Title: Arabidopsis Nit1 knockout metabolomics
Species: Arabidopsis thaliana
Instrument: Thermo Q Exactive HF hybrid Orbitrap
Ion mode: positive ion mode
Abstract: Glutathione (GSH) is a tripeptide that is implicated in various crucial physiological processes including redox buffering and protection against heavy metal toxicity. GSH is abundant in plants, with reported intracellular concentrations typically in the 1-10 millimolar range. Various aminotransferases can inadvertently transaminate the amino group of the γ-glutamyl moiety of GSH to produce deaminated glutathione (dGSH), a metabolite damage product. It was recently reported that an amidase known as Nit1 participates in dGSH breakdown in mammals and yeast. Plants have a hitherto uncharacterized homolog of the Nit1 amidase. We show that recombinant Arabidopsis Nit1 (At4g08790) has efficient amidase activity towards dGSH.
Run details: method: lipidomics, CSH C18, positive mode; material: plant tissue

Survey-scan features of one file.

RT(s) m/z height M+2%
23 134.081 6.1e5 -
23 437.078 5.7e5 -
23 145.050 5.3e5 -
23 422.166 4.9e5 -
23 138.055 4.8e5 -
23 532.074 4.6e5 -
24 337.072 4.4e6 -
24 633.121 3.9e6 -
24 218.046 3.9e6 -
24 219.027 3.8e6 -
24 313.032 3.1e6 -
24 379.043 2.8e6 -
24 808.303 2.8e6 -
24 813.259 2.5e6 -
24 302.135 2.4e6 -
24 360.165 2.2e6 -
24 291.084 1.9e6 -
24 535.181 1.7e6 -
24 338.064 1.6e6 -
24 373.080 1.3e6 -
24 263.017 1.2e6 -
24 387.129 1.0e6 -
24 193.126 1.0e6 -
24 615.169 9.4e5 -
24 365.066 8.8e5 -
24 163.075 8.6e5 -
24 540.244 7.8e5 -
24 390.176 7.2e5 -
24 327.048 6.8e5 -
24 343.118 6.3e5 -
24 363.068 6.2e5 -
24 487.192 5.5e5 -
24 175.039 5.1e5 -
24 538.229 4.9e5 -
24 275.053 4.8e5 -
24 143.082 3.8e6 -
24 136.079 2.9e6 -
24 240.866 2.9e6 -
24 617.126 2.5e6 -
24 393.135 1.6e6 -
24 261.156 1.5e6 -
24 558.282 1.3e6 -
24 341.818 1.3e6 -
24 364.083 1.3e6 -
24 526.036 1.1e6 -
24 362.064 9.8e5 -
24 146.092 9.6e5 -
24 372.927 9.1e5 -
24 325.844 9.0e5 -
24 150.007 7.1e5 -
24 339.085 6.7e5 -
24 561.175 6.7e5 -
24 559.158 6.5e5 -
24 178.126 6.3e5 -
24 150.095 5.7e5 -
24 289.069 5.7e5 -
24 395.132 5.0e5 -
24 317.115 5.2e6 -
24 223.876 3.4e6 -
24 271.976 3.2e6 -
24 192.142 2.1e6 -
24 291.864 1.9e6 -
24 296.066 1.7e6 -
24 173.140 1.5e6 -
24 141.913 1.2e6 -
24 121.065 1.1e6 -
24 254.161 1.1e6 -
24 391.799 1.1e6 -
24 416.999 1.0e6 -
24 509.046 9.9e5 -
24 538.133 8.1e5 -
24 256.002 7.4e5 -
24 160.108 7.2e5 -
24 159.124 5.5e5 -
24 273.973 4.6e5 -
25 206.886 4.8e6 -
25 274.873 3.8e6 -
25 145.145 2.4e6 -
25 307.838 2.4e6 -
25 202.030 1.9e6 -
25 122.925 1.9e6 -
25 132.126 1.8e6 -
25 292.845 1.8e6 -
25 188.176 1.5e6 -
25 222.988 1.5e6 -
25 150.078 1.4e6 -
25 190.912 1.2e6 -
25 307.177 1.2e6 -
25 236.905 1.0e6 -
25 174.035 9.6e5 -
25 156.042 8.9e5 -
25 291.182 7.7e5 -
25 230.098 7.0e5 -
25 241.155 6.7e5 -
25 130.098 6.2e5 -
25 138.091 5.9e5 -
25 463.041 5.7e5 -
25 201.089 4.9e5 -
25 203.014 2.4e6 -
25 189.053 2.0e6 -
25 166.086 1.9e6 -
25 233.132 1.4e6 -
25 132.102 1.2e6 -
25 233.079 8.7e5 -
25 170.066 8.7e5 -
25 189.160 7.1e5 -
25 258.074 4.7e5 -
25 170.004 4.3e6 -
25 147.047 3.6e6 -
25 198.035 3.6e6 -
25 163.123 3.4e6 -
25 165.058 2.2e6 -
25 151.035 2.2e6 18
25 175.119 1.9e6 -
25 168.045 1.8e6 -
25 136.062 1.5e6 -
25 147.063 1.4e6 -
25 164.074 8.3e5 -
25 170.081 5.6e5 -
25 188.071 4.6e5 -
26 277.032 3.5e6 -
26 191.121 3.4e6 -
26 132.048 2.9e6 -
26 299.053 9.8e5 -
26 245.169 9.5e5 -
26 245.006 8.6e5 -
26 305.100 7.9e5 -
26 151.096 6.3e5 -
26 123.055 6.1e5 -
26 335.110 6.0e5 -
26 195.123 5.7e5 -
26 147.060 5.0e5 -
26 163.090 4.8e5 -
26 200.074 1.2e6 -
26 389.158 5.1e5 -
27 399.153 4.4e6 -
27 409.163 4.0e6 10
27 358.113 2.4e6 -
27 259.048 2.3e6 -
27 386.158 1.7e6 -
27 323.053 1.5e6 -
27 345.131 1.4e6 -
27 439.137 1.0e6 -
27 173.058 1.0e6 -
27 387.142 9.1e5 -
27 226.066 9.0e5 -
27 427.174 7.2e5 -
27 239.068 6.7e5 -
27 423.142 6.1e5 -
27 437.121 5.7e5 -
27 241.084 5.6e5 -
27 189.128 5.4e5 -
27 157.084 5.0e5 -
27 432.187 4.9e5 -
27 338.124 4.9e5 -
27 323.090 4.6e5 -
27 829.232 4.1e6 20
27 517.203 3.6e6 -
27 174.095 3.3e6 -
27 559.288 3.2e6 -
27 808.303 3.1e6 -
27 404.228 2.6e6 -
27 191.143 2.1e6 -
27 610.214 1.8e6 -
27 323.124 1.8e6 -
27 209.154 1.7e6 -
27 387.201 1.7e6 -
27 404.192 1.7e6 -
27 210.062 1.6e6 -
27 371.207 1.6e6 -
27 535.181 1.5e6 -
27 319.115 1.5e6 -
27 203.110 1.3e6 -
27 225.149 1.3e6 -
27 348.202 1.2e6 -
27 183.102 1.2e6 -
27 406.207 1.2e6 -
27 298.097 1.1e6 -
27 302.124 1.1e6 -
27 409.183 1.1e6 -
27 306.097 1.0e6 -
27 267.111 1.0e6 -
27 301.105 9.2e5 -
27 210.089 9.1e5 -
27 195.062 8.6e5 -
27 218.121 8.2e5 -
27 245.139 7.9e5 -
27 538.132 7.4e5 -
27 371.147 7.4e5 -
27 230.139 6.7e5 -
27 180.069 6.2e5 -
27 147.044 5.3e5 -
27 233.168 5.3e5 -
27 380.192 4.8e5 -
27 180.102 4.8e5 -
27 194.118 4.7e5 -
27 464.213 4.3e6 -
27 172.133 3.1e6 -
27 133.076 2.8e6 -
27 239.091 2.4e6 -
27 221.121 2.4e6 -
27 221.092 1.9e6 -
27 561.305 1.7e6 -
27 370.122 1.4e6 -
27 285.110 1.4e6 -
27 257.102 1.3e6 -
27 335.160 1.1e6 -
27 133.101 1.1e6 -
27 432.260 1.0e6 -
27 503.321 9.6e5 -
27 361.197 8.9e5 -
27 191.082 8.6e5 -
27 813.258 8.5e5 -
27 323.258 8.3e5 -
27 137.096 8.2e5 -
27 170.118 8.0e5 -
27 543.314 6.8e5 -
27 149.096 6.7e5 -
27 427.137 6.5e5 -
27 351.155 6.4e5 -
27 416.264 6.0e5 -
27 165.020 5.5e5 -
27 163.112 5.2e5 -
27 406.244 4.6e5 -
27 213.090 4.5e5 -
27 418.208 4.5e5 -
28 240.082 3.3e6 -
28 353.135 2.2e6 -
28 277.141 1.8e6 -
28 235.181 1.4e6 -
28 289.231 8.9e5 -
28 191.110 8.6e5 -
28 264.181 6.6e5 -
28 302.160 5.3e5 -
28 304.211 4.6e5 -
28 447.347 4.5e5 -
28 200.018 3.4e6 -
28 247.184 2.4e6 -
28 182.027 2.2e6 -
28 144.048 2.2e6 -
28 381.166 2.1e6 -
28 180.028 1.4e6 -
28 265.141 1.1e6 -
28 279.063 9.4e5 -
28 138.128 9.0e5 -
28 198.149 7.1e5 -
28 143.118 6.7e5 -
28 265.104 6.5e5 -
28 165.091 6.1e5 -
29 200.128 4.8e6 -
29 199.144 3.2e6 -
29 258.134 2.2e6 -
29 205.097 1.7e6 -
29 286.165 7.5e5 -
29 182.118 6.9e5 -
29 247.167 5.9e5 -
29 149.117 3.1e6 -
29 239.128 2.1e6 -
29 251.185 1.9e6 -
29 230.007 1.9e6 -
29 193.050 1.4e6 -
29 212.165 1.3e6 -
29 230.175 1.3e6 -
29 159.065 1.2e6 -
29 212.092 1.0e6 -
29 256.155 9.6e5 -
29 396.223 9.2e5 -
29 284.186 8.8e5 -
29 277.084 8.6e5 -
29 167.107 7.8e5 -
29 214.144 5.0e5 -
29 244.155 4.7e5 -
29 209.201 4.2e6 -
29 236.113 3.8e6 -
29 200.165 2.9e6 -
29 242.175 2.6e6 -
29 217.107 2.1e6 -
29 184.133 1.6e6 -
29 180.066 9.9e5 -
29 152.071 9.0e5 -
29 234.134 8.1e5 -
29 214.033 6.8e5 -
29 447.176 5.8e5 -
29 144.982 5.1e5 -
29 306.191 5.1e5 -
30 181.122 1.1e6 -
30 181.134 9.6e5 -
30 261.254 8.0e5 -
30 327.121 5.4e5 -
30 238.178 5.2e5 -
30 168.102 9.3e5 -
30 309.227 6.9e5 -
30 183.078 5.7e5 -
30 151.035 5.6e5 -
30 289.249 4.2e6 -
30 450.234 2.2e6 -
30 282.147 2.0e6 -
30 207.159 1.8e6 -
30 266.173 1.5e6 -
30 251.125 1.4e6 -
30 211.133 8.6e5 -
30 180.160 8.6e5 -
30 154.123 7.2e5 -
30 471.163 6.4e5 -
30 455.189 6.4e5 -
30 224.186 5.8e5 -
30 478.265 4.7e5 -
31 227.128 1.5e6 -
31 214.080 9.6e5 -
31 246.170 7.9e5 -
31 151.112 4.6e5 -
31 230.212 3.0e6 -
31 215.139 1.7e6 -
31 214.180 1.4e6 -
31 243.207 1.3e6 -
31 237.149 6.4e5 -
31 169.122 4.9e5 -
32 130.065 1.0e6 -
32 551.284 7.1e5 -
32 278.160 6.4e5 -
32 567.257 5.2e5 -
32 349.238 4.7e5 -
32 225.196 2.3e6 -
32 158.097 2.2e6 -
32 307.188 1.3e6 -
32 156.084 1.1e6 -
32 258.039 1.1e6 -
32 242.065 9.6e5 -
32 267.136 5.1e5 -
32 277.128 4.8e5 -
33 666.335 5.9e5 -
33 216.160 4.6e5 -
33 149.023 2.9e6 -
33 256.170 1.8e6 -
33 665.406 1.6e6 13
33 308.207 5.3e5 -
33 223.054 5.1e5 -
34 250.178 4.7e6 -
34 266.152 3.8e6 8
34 193.159 1.4e6 -
34 211.169 1.3e6 -
34 175.148 7.0e5 -
34 173.165 3.6e6 -
34 187.126 3.2e6 -
34 261.112 4.8e5 -
34 292.176 1.2e6 -
34 340.248 8.3e5 -
34 299.201 7.2e5 -
35 256.080 5.2e6 10
35 131.129 4.9e6 -
35 201.048 4.4e6 -
35 321.203 3.9e6 9
35 130.159 3.3e6 -
35 272.054 3.2e6 -
35 170.100 3.1e6 -
35 467.189 3.0e6 -
35 278.136 1.2e6 -
35 335.219 9.5e5 -
35 238.090 7.2e5 -
35 244.227 7.1e5 -
35 302.136 7.0e5 -
35 244.191 6.1e5 -
35 251.164 4.5e5 -
35 291.196 2.1e6 -
35 337.199 6.0e5 -
36 279.094 3.7e6 -
36 344.244 1.4e6 -
36 237.069 1.4e6 -
36 404.207 9.8e5 -
36 272.222 7.3e5 -
36 432.238 5.9e5 -
36 387.181 5.6e5 -
36 349.199 4.6e5 -
36 181.122 1.7e6 -
37 192.139 5.3e5 -
37 255.159 4.8e5 -
37 229.069 5.4e5 -
38 343.296 2.0e6 -
38 160.076 5.3e5 -
39 248.114 8.7e5 -
39 158.154 4.9e5 -
39 340.249 3.3e6 -
39 275.201 3.3e6 -
39 368.280 1.6e6 -
39 257.190 1.5e6 -
39 327.008 8.9e5 -
39 329.005 8.4e5 -
39 345.204 7.0e5 -
39 1049.076 5.1e6 -
39 1049.827 3.8e6 -
39 1048.825 2.1e6 -
40 839.663 5.4e5 -
40 1052.830 1.1e6 -
40 1052.579 8.7e5 -
40 412.306 7.7e5 -
40 367.248 7.6e5 -
40 349.238 6.3e5 -
40 389.230 5.5e5 -
40 311.127 5.2e5 -
41 271.169 2.0e6 -
